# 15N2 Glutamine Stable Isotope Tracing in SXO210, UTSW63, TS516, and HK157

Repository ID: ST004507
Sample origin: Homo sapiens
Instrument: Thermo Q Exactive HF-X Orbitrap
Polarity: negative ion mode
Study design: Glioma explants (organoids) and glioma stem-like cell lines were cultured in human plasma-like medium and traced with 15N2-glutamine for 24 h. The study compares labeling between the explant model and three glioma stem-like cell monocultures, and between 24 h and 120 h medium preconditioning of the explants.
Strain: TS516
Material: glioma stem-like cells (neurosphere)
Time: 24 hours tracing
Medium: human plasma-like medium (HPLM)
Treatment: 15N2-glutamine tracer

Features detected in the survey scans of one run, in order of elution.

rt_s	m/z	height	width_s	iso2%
353	231.943	6.2e4	6	-
353	164.938	5.8e4	14	-
353	204.000	4.8e4	8	-
355	146.933	1.8e5	9	-
355	146.969	8.3e4	7	-
355	147.963	6.8e4	11	-
355	184.981	6.4e4	11	-
355	186.958	5.2e4	7	-
355	183.984	5.0e4	11	-
355	209.976	4.7e4	8	-
355	222.952	4.6e4	6	-
355	273.076	4.4e4	11	-
355	448.883	4.3e4	7	-
356	347.932	1.4e5	13	-
356	181.050	6.8e4	8	-
356	219.977	6.2e4	11	-
356	363.964	5.2e4	14	-
357	103.040	4.3e5	8	-
357	146.962	9.2e4	6	-
357	331.958	7.0e4	13	-
358	143.991	5.2e5	21	-
358	146.932	8.9e4	7	-
358	156.963	5.3e4	9	-
361	482.927	6.2e4	8	-
362	203.023	7.8e4	16	-
362	346.063	7.7e4	8	-
362	124.974	4.3e4	8	-
363	110.036	7.5e5	11	-
363	150.042	4.8e5	4	-
363	168.948	7.1e4	37	-
363	302.099	4.9e4	8	-
364	158.989	2.1e5	95	-
364	336.030	6.2e4	10	-
364	256.059	5.8e4	6	-
364	352.104	4.8e4	9	-
364	283.078	4.8e4	9	-
364	218.006	4.8e4	26	-
364	362.037	4.6e4	7	-
364	367.088	4.3e4	6	-
365	150.042	7.8e5	6	-
365	225.064	3.0e5	10	-
365	241.038	1.5e5	13	-
365	323.041	1.5e5	10	-
365	232.045	1.2e5	8	-
365	307.067	1.2e5	10	-
365	389.070	5.1e4	10	-
365	124.973	5.1e4	56	-
365	352.004	4.4e4	8	-
366	89.039	8.8e5	5	-
366	285.085	2.6e5	12	-
366	374.968	6.7e4	9	-
368	243.062	2.5e5	8	-
368	160.061	1.5e5	7	-
368	301.059	1.2e5	10	-
368	133.031	9.6e4	9	-
368	151.026	7.6e4	10	-
368	288.060	7.4e4	14	-
368	331.070	7.2e4	6	-
368	142.066	6.0e4	9	-
368	308.939	5.5e4	9	-
368	337.078	4.8e4	6	-
368	261.041	4.5e4	9	-
368	293.023	4.3e4	8	-
369	217.012	4.8e5	6	-
369	174.002	3.9e5	8	-
369	315.096	1.9e5	6	-
369	247.013	1.5e5	8	-
369	208.983	1.3e5	9	-
369	290.986	1.3e5	10	-
369	189.057	1.3e5	8	-
369	192.998	1.1e5	7	-
369	270.975	1.1e5	7	-
369	71.014	1.1e5	7	-
369	277.024	9.8e4	6	-
369	288.986	9.6e4	6	-
369	114.024	8.7e4	8	-
369	189.976	7.9e4	5	-
369	224.856	7.8e4	13	-
369	221.004	7.2e4	5	-
369	283.041	6.7e4	6	-
369	190.994	6.6e4	7	-
369	253.030	6.5e4	10	-
369	277.073	6.3e4	6	-
369	173.006	5.7e4	6	-
369	329.016	5.0e4	9	-
369	405.044	4.8e4	9	-
369	236.978	4.8e4	5	-
369	248.918	4.5e4	7	-
370	148.043	9.4e5	8	61
370	87.009	5.5e5	9	-
370	115.020	2.9e5	7	-
370	129.017	2.5e5	8	-
370	230.046	2.2e5	9	-
370	224.859	1.4e5	8	-
370	116.050	1.3e5	10	-
370	211.020	1.3e5	10	-
370	241.030	1.3e5	7	-
370	193.009	1.2e5	9	-
370	275.012	1.2e5	9	-
370	320.997	1.1e5	9	-
370	260.057	1.1e5	7	-
370	238.994	1.1e5	34	-
370	226.994	9.5e4	9	-
370	146.983	9.1e4	8	-
370	292.965	7.9e4	8	-
370	336.971	7.0e4	9	-
370	372.989	6.9e4	8	-
370	138.031	6.1e4	23	-
370	403.000	5.9e4	10	-
370	269.087	5.5e4	7	-
370	152.033	5.5e4	5	-
370	335.033	5.1e4	8	-
371	233.021	2.7e5	7	-
371	157.011	1.2e5	9	-
371	246.020	5.9e4	8	-
371	390.942	5.5e4	8	-
371	188.036	5.3e4	7	-
371	306.960	4.9e4	10	-
371	313.039	4.8e4	9	-
371	119.031	4.4e4	17	-
372	173.056	8.4e4	35	-
372	231.036	5.9e4	9	-
372	206.002	5.4e4	8	-
372	466.953	5.1e4	38	-
373	141.020	9.9e4	38	-
373	466.896	6.5e4	21	-
374	416.898	6.6e4	19	-
374	498.901	5.7e4	13	-
374	117.055	4.4e4	57	-
376	204.970	1.4e5	22	-
376	220.887	1.1e5	63	-
376	286.973	9.7e4	17	-
376	338.998	5.7e4	15	-
376	508.964	4.8e4	28	-
377	262.955	4.1e5	56	-
377	220.944	2.7e5	59	-
377	318.921	1.5e5	71	-
377	146.046	8.6e4	8	-
377	334.895	6.5e4	37	-
378	201.025	6.3e5	43	-
378	344.958	2.5e5	57	-
378	328.984	1.7e5	20	-
378	174.992	1.6e5	54	-
378	442.935	1.3e5	20	-
378	458.909	6.2e4	29	-
378	347.932	4.3e4	16	-
379	246.981	3.0e5	59	-
379	263.012	1.2e5	55	-
379	400.924	1.0e5	21	-
379	410.987	8.1e4	19	-
379	482.927	6.9e4	22	-
379	482.870	5.5e4	13	-
379	368.976	5.2e4	30	-
380	141.048	1.8e5	12	-
380	278.929	1.7e5	54	-
380	384.951	1.1e5	17	-
380	143.021	9.0e4	83	-
380	141.020	8.6e4	47	-
380	157.027	4.7e4	17	-
382	307.112	2.1e5	8	-
382	360.932	2.0e5	55	-
382	229.134	6.7e4	9	-
382	248.057	6.6e4	37	-
382	256.995	4.7e4	17	-
383	110.036	6.1e5	5	-
383	152.002	1.2e5	7	-
383	283.028	9.7e4	17	-
383	384.893	8.4e4	21	-
383	540.912	5.0e4	27	-
384	198.038	2.2e5	8	-
384	201.013	1.9e5	7	-
384	138.017	8.1e4	8	-
384	214.012	4.5e4	9	-
384	173.994	4.3e4	6	-
385	116.071	7.8e5	4	-
385	201.025	6.7e5	16	13
385	74.025	2.3e5	10	-
385	426.961	1.2e5	19	-
385	220.020	6.0e4	8	-
385	400.867	5.3e4	17	-
386	196.059	6.5e5	3	-
386	141.047	1.8e5	17	-
386	140.985	1.3e5	16	-
386	218.006	7.0e4	22	-
386	125.024	5.0e4	64	-
387	364.087	1.1e5	9	-
387	253.080	8.3e4	7	-
388	282.084	6.0e5	12	-
388	114.078	2.2e5	9	-
388	272.045	1.3e5	7	-
388	154.048	9.9e4	8	-
388	278.062	8.5e4	7	-
388	224.858	7.0e4	16	-
388	214.048	7.0e4	7	-
388	215.007	6.0e4	9	-
390	212.033	2.8e5	7	-
390	198.074	2.0e5	10	-
390	256.067	1.5e5	8	-
390	317.997	8.8e4	8	-
390	116.048	8.6e4	8	-
390	253.117	8.1e4	8	-
390	400.000	7.3e4	10	-
390	236.051	6.7e4	8	-
390	115.053	6.0e4	8	-
390	415.974	5.9e4	9	-
390	211.082	5.9e4	6	-
390	294.036	5.4e4	7	-
390	302.023	5.4e4	9	-
390	354.048	4.9e4	7	-
390	338.070	4.9e4	8	-
390	210.043	4.5e4	6	-
390	416.031	4.5e4	8	-
391	111.020	8.9e5	5	-
391	199.033	3.8e5	10	-
391	251.101	3.4e5	8	-
391	117.075	2.4e5	8	-
391	172.014	1.4e5	10	-
391	182.043	1.2e5	8	-
391	116.049	8.6e4	5	-
391	116.095	8.3e4	8	-
391	267.075	6.1e4	8	-
391	333.971	5.1e4	8	-
391	482.003	5.1e4	8	-
391	384.026	4.5e4	6	-
392	155.009	8.8e5	8	-
392	237.091	5.9e5	5	-
392	217.083	1.2e5	8	-
392	265.080	5.8e4	9	-
392	187.037	4.8e4	7	-
393	185.118	6.1e4	30	-
394	142.975	4.8e5	10	-
394	112.985	3.7e5	7	-
394	202.987	1.7e5	9	-
394	128.959	1.0e5	6	-
394	187.009	9.8e4	9	-
394	256.086	5.1e4	9	-
394	232.020	5.1e4	10	-
394	247.994	4.8e4	8	-
395	105.019	2.5e5	9	-
395	210.038	2.0e5	8	-
395	213.013	1.8e5	8	-
395	91.004	1.3e5	6	-
395	150.017	1.0e5	9	-
395	166.993	5.5e4	8	-
395	84.991	5.1e4	9	-
395	144.973	4.7e4	10	-
397	248.939	5.5e4	12	-
397	176.056	4.3e4	9	-
398	305.079	8.3e4	7	-
398	388.116	6.0e4	6	-
398	237.083	4.7e4	6	-
398	209.004	4.5e4	15	-
399	295.050	2.3e5	9	-
399	237.160	1.0e5	5	-
399	257.057	8.9e4	9	-
400	73.029	8.7e5	29	-
400	322.069	4.8e5	8	-
400	275.047	3.4e5	9	-
400	341.076	1.9e5	8	-
400	417.071	7.8e4	9	-
400	203.023	7.4e4	5	-
400	297.047	6.7e4	10	-
400	396.984	4.9e4	15	-
400	463.014	4.6e4	10	-
401	335.068	3.9e5	9	-
401	497.172	3.1e5	6	-
401	338.043	1.5e5	9	-
401	513.146	1.1e5	7	-
401	357.050	1.1e5	10	-
401	423.079	1.1e5	10	-
401	198.015	9.6e4	5	-
401	439.053	9.0e4	10	-
401	521.056	8.7e4	10	-
401	381.010	8.2e4	15	-
401	238.091	7.2e4	5	-
401	311.024	6.6e4	9	-
401	397.043	6.1e4	9	-
401	79.957	4.7e4	10	-
401	478.988	4.6e4	9	-
401	523.035	4.5e4	7	-
402	401.097	1.2e5	10	-
402	238.088	5.5e4	8	-
402	138.019	4.5e4	52	-
402	505.082	4.3e4	9	-
404	224.855	6.3e4	12	-
404	156.954	4.5e4	29	-
405	172.958	9.9e5	30	-
405	299.006	1.3e5	16	-
405	360.989	1.2e5	52	-
405	365.031	5.3e4	20	-
406	201.025	8.1e5	19	12
406	236.992	1.0e5	22	-
406	345.015	9.1e4	23	-
406	376.963	7.5e4	22	-
406	387.026	6.0e4	17	-
407	223.020	2.7e5	27	-
407	124.991	1.4e5	7	-
407	305.023	1.1e5	22	-
407	226.002	1.0e5	9	-
407	148.015	6.0e4	69	-
407	524.938	5.7e4	27	-
407	169.031	5.3e4	26	-
408	220.118	2.6e5	8	-
408	146.082	1.3e5	8	-
408	278.986	1.1e5	22	-
408	141.012	1.1e5	28	-
408	270.935	6.7e4	29	-
408	403.000	6.2e4	13	-
409	157.994	1.2e5	33	-
409	183.027	9.4e4	7	-
409	99.009	6.6e4	13	-
409	228.048	6.5e4	7	-
409	231.023	5.3e4	6	-
409	442.992	4.7e4	14	-
411	215.032	9.8e5	8	-
411	128.010	5.0e5	62	-
411	120.038	1.4e5	149	-
412	202.048	3.3e5	5	-
412	116.972	2.8e5	13	-
412	398.002	4.5e4	9	-
413	284.051	2.1e5	9	-
413	278.043	2.0e5	9	-
413	140.986	1.9e5	7	-
413	382.028	1.4e5	9	-
413	137.035	1.2e5	7	-
413	366.055	6.9e4	9	-
413	464.031	6.5e4	10	-
413	168.949	6.3e4	8	-
413	360.130	6.1e4	10	-
413	157.036	5.2e4	9	-
413	89.009	4.3e4	8	-
414	262.069	5.1e5	9	-
414	109.004	4.3e5	5	-
414	300.025	1.9e5	9	-
414	218.022	1.9e5	9	-
414	141.021	1.0e5	5	-
414	360.047	8.9e4	8	-
414	344.072	7.1e4	11	-
414	224.857	6.1e4	8	-
414	421.078	5.6e4	7	-
414	180.022	5.2e4	10	-
414	168.993	5.1e4	10	-
414	214.002	4.8e4	8	-
414	119.037	4.6e4	7	-
414	163.040	4.5e4	11	-
414	443.060	4.4e4	7	-
415	102.019	7.1e5	8	-
415	170.997	5.1e5	5	-
415	265.044	1.1e5	7	-
415	238.025	9.6e4	9	-
415	180.111	5.1e4	8	-
415	176.056	4.4e4	12	-
416	146.966	7.9e5	5	-
419	154.947	2.8e5	84	-
420	73.029	9.9e5	9	-
420	75.009	4.0e5	16	-
420	157.025	7.6e4	6	-
421	102.056	3.7e5	4	-
421	99.006	3.2e5	44	-
421	141.020	1.2e5	15	-
421	113.035	4.4e4	6	-
423	158.970	4.9e4	30	-
425	228.018	1.7e5	12	-
425	162.940	1.0e5	20	-
425	184.059	4.9e4	7	-
426	336.888	4.8e4	25	-
427	234.999	1.9e5	6	-
427	174.977	1.6e5	5	-
427	237.973	6.1e4	6	-
428	210.954	1.3e5	6	-
428	232.979	1.1e5	56	-
428	218.033	6.9e4	8	-
428	141.020	6.1e4	5	-
428	212.951	4.6e4	5	-
429	181.071	7.3e5	7	-
429	94.980	7.1e5	13	-
431	78.959	6.1e5	5	-
431	140.986	1.2e5	23	-
431	145.061	4.8e4	14	-
432	278.077	5.7e5	8	-
432	294.051	1.8e5	8	-
432	230.032	1.2e5	14	-
432	358.018	8.9e4	8	-
432	281.052	8.7e4	7	-
432	389.966	6.7e4	11	-
432	480.039	6.6e4	7	-
432	300.059	5.9e4	8	-
432	156.993	5.7e4	28	-
432	171.066	5.6e4	16	-
432	316.033	5.1e4	9	-
432	455.995	4.9e4	8	-
432	244.067	4.4e4	11	-
433	87.045	5.4e5	7	-
433	254.033	5.0e5	8	38
433	270.007	1.8e5	8	-
433	415.138	1.5e5	7	-
433	398.036	1.4e5	8	-
433	360.080	1.4e5	8	-
433	274.051	1.3e5	7	-
433	382.062	1.2e5	8	-
